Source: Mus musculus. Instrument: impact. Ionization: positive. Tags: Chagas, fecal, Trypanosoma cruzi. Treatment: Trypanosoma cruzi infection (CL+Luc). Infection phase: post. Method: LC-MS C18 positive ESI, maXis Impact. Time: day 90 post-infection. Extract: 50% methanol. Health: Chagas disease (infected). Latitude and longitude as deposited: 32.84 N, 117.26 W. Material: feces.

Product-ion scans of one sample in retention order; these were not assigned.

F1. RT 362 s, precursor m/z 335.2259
small, ≤ 15 %	95.0903; 105.0734; 107.0910; 119.0892; 121.1057; 177.0944; 229.0775; 247.0885; 261.1061; 276.2364; 294.2478; 295.2487
medium, 15–50 %	151.0792
large, > 50 %	335.2223

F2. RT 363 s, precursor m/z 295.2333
large, > 50 %	79.0595; 81.0748; 91.0590; 93.0744; 95.0902; 105.0744; 107.0903; 109.1058; 119.0901; 121.1044; 133.1052; 135.1213; 147.1206; 277.2181

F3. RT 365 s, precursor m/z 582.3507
small, ≤ 15 %	128.0541; 147.0667; 161.1344; 175.0620; 190.0543; 193.0730; 208.0640; 337.2542; 355.2654; 356.2668
medium, 15–50 %	162.0588
large, > 50 %	146.0637; 174.0577; 192.0691

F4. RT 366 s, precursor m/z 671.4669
small, ≤ 15 %	99.0851; 117.0947; 132.0775; 175.1351; 189.1160; 247.1593; 335.2255; 361.2035; 361.2534; 362.2678; 363.2147
medium, 15–50 %	103.0797; 360.2529
large, > 50 %	131.0743

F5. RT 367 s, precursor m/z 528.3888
small, ≤ 15 %	109.1059; 116.0734; 121.1067; 133.1063; 149.1361; 185.0824; 205.1977; 214.2564; 270.1708; 297.1613; 298.1652
medium, 15–50 %	269.1676
large, > 50 %	142.0306; 184.0791

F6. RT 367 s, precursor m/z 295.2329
medium, 15–50 %	79.0603; 91.0588; 105.0748; 107.0900; 109.1059; 119.0897; 147.1207; 151.1153; 277.2187
large, > 50 %	81.0752; 93.0748; 95.0900; 106.0695; 133.1060

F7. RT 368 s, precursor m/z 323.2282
small, ≤ 15 %	79.0595; 95.0892; 107.0886; 121.1052; 124.0511; 131.0888; 133.1070; 149.0620; 149.0986; 149.1356; 159.1212; 275.2004; 305.2129
large, > 50 %	123.0479

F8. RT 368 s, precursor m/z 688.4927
small, ≤ 15 %	103.0800; 117.0952; 132.0779; 175.1366; 247.1582; 277.2198; 295.2303; 305.1988; 335.2206; 357.2816; 621.4191; 688.4868
medium, 15–50 %	189.1159
large, > 50 %	131.0746

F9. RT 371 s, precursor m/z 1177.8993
small, ≤ 15 %	339.2706; 359.2874; 376.2951; 393.3024; 767.5833; 785.5934; 786.5971; 787.6002
medium, 15–50 %	358.2846; 375.2917
large, > 50 %	357.2814

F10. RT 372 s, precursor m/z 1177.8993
small, ≤ 15 %	339.2711; 359.2872; 376.2954; 767.5836; 785.5937; 786.5969
medium, 15–50 %	358.2845; 375.2917
large, > 50 %	357.2814

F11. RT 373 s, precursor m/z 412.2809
small, ≤ 15 %	175.1522; 221.1557; 247.1767
medium, 15–50 %	107.0902; 109.1054; 121.1057; 133.1055; 135.1205; 147.1214; 149.1382; 161.1367; 215.1820; 358.2862
large, > 50 %	357.2819

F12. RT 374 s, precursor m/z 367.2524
small, ≤ 15 %	133.1078; 149.0992; 161.1372; 169.1002; 173.1363; 365.2411
large, > 50 %	367.2476

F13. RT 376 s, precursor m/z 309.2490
small, ≤ 15 %	79.0586; 93.0732; 95.0899; 97.1064; 109.1064; 119.0903; 121.1061; 133.1050; 151.1151; 275.2030; 294.2211
medium, 15–50 %	107.0898; 266.0367
large, > 50 %	293.2141

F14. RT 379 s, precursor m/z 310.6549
small, ≤ 15 %	105.0737; 186.0255
medium, 15–50 %	123.0482; 145.1040; 202.0211; 204.0368; 220.0326; 222.0462; 230.0163; 238.0427; 240.0559; 293.2122
large, > 50 %	248.0261; 266.0367

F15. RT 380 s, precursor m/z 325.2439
small, ≤ 15 %	95.0897; 107.0914; 111.1208; 121.1044; 125.1009; 196.1471; 209.1570; 280.2373
medium, 15–50 %	93.0737; 153.0945; 155.1104; 195.1410; 307.2298
large, > 50 %	279.2357

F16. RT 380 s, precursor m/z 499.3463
small, ≤ 15 %	124.0442; 131.0751; 149.0999; 184.0757; 275.2035; 279.2314; 333.2438; 461.2926; 461.7985; 479.3185; 496.3252; 497.8049
medium, 15–50 %	497.3239
large, > 50 %	499.3407

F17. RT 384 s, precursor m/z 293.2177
small, ≤ 15 %	81.0746; 107.0890; 121.0693
medium, 15–50 %	91.0591; 93.0747; 109.1065; 133.1063; 145.1038; 149.0999; 163.1151; 165.1319; 223.1372
large, > 50 %	95.0535; 151.1160

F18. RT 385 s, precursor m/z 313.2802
small, ≤ 15 %	91.0589; 93.0739; 97.1060; 105.0738; 119.0887; 125.0992; 133.1053; 147.1204
medium, 15–50 %	81.0746; 95.0896; 107.0903; 109.1051; 294.2177
large, > 50 %	293.2138

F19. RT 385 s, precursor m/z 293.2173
small, ≤ 15 %	81.0386; 95.0530; 95.0893; 105.0751; 107.0539; 107.0896; 109.1050; 121.0695; 152.1190; 165.1302; 177.1309; 275.2052
large, > 50 %	151.1155; 293.2137

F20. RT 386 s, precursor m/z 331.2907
medium, 15–50 %	107.0889; 121.1052; 161.1360
large, > 50 %	81.0749; 83.0901; 95.0901; 97.1056; 109.1050; 133.1054; 135.1208; 147.1211; 149.1361; 245.2295; 263.2392

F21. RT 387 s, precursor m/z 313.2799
small, ≤ 15 %	83.0900; 91.0586; 93.0745; 97.1049; 107.0896; 119.0897; 121.1054; 133.1056; 147.1219
medium, 15–50 %	81.0751; 95.0900; 109.1058; 294.2184
large, > 50 %	293.2134

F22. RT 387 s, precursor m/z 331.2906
medium, 15–50 %	123.1203; 149.1363; 161.1366; 263.2408
large, > 50 %	81.0753; 83.0900; 95.0897; 97.1062; 107.0903; 109.1051; 121.1052; 133.1046; 135.1210; 147.1201

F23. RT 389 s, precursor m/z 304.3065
small, ≤ 15 %	93.0760; 105.0762; 109.1086; 133.1046; 135.1199; 147.1199; 173.1336; 302.3089
medium, 15–50 %	213.2446; 254.2862; 284.3011
large, > 50 %	91.0587; 212.2401; 304.3036

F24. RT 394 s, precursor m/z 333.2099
small, ≤ 15 %	95.0906; 97.1067; 107.0907; 123.0467; 133.1055; 135.1231; 137.0630; 149.0641; 149.1375; 200.0766; 261.1049; 317.1845; 331.1903
large, > 50 %	333.2064

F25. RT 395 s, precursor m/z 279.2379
small, ≤ 15 %	79.0575; 93.0752; 96.0932; 105.0743; 121.1054; 133.1055; 135.1230; 137.1361
medium, 15–50 %	67.0600; 107.0889; 123.1214
large, > 50 %	81.0744; 95.0903; 109.1049

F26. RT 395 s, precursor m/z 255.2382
small, ≤ 15 %	81.0732; 83.0909; 93.0746; 95.0895; 97.1051; 109.1066; 111.0839; 135.1207; 147.1202; 149.1365
medium, 15–50 %	97.0700; 107.0896; 121.1054
large, > 50 %	253.2196

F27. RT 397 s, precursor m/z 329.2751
medium, 15–50 %	93.0745; 119.0886; 123.1213; 133.1054; 139.1159; 147.1211
large, > 50 %	81.0754; 95.0901; 107.0894; 109.1055; 121.1050; 135.1201; 261.2241; 279.2346

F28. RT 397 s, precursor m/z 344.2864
medium, 15–50 %	93.0749; 135.1213; 147.1209; 149.1367; 203.1312; 261.2241
large, > 50 %	81.0746; 95.0903; 97.1057; 107.0901; 109.1054; 121.1059; 125.1003; 279.2354

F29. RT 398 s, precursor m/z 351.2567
small, ≤ 15 %	95.0537; 95.0903; 109.1066; 117.0726; 121.0323; 124.0508; 137.0665; 163.0803; 197.0479; 305.2544; 333.2449
medium, 15–50 %	123.0477; 349.2377
large, > 50 %	351.2531

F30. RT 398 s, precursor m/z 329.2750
medium, 15–50 %	93.0748; 107.0901; 119.0904; 131.0893; 133.1052; 135.1210; 145.1049; 147.1205; 261.2252; 279.2335
large, > 50 %	81.0750; 95.0900; 109.1056; 121.1054
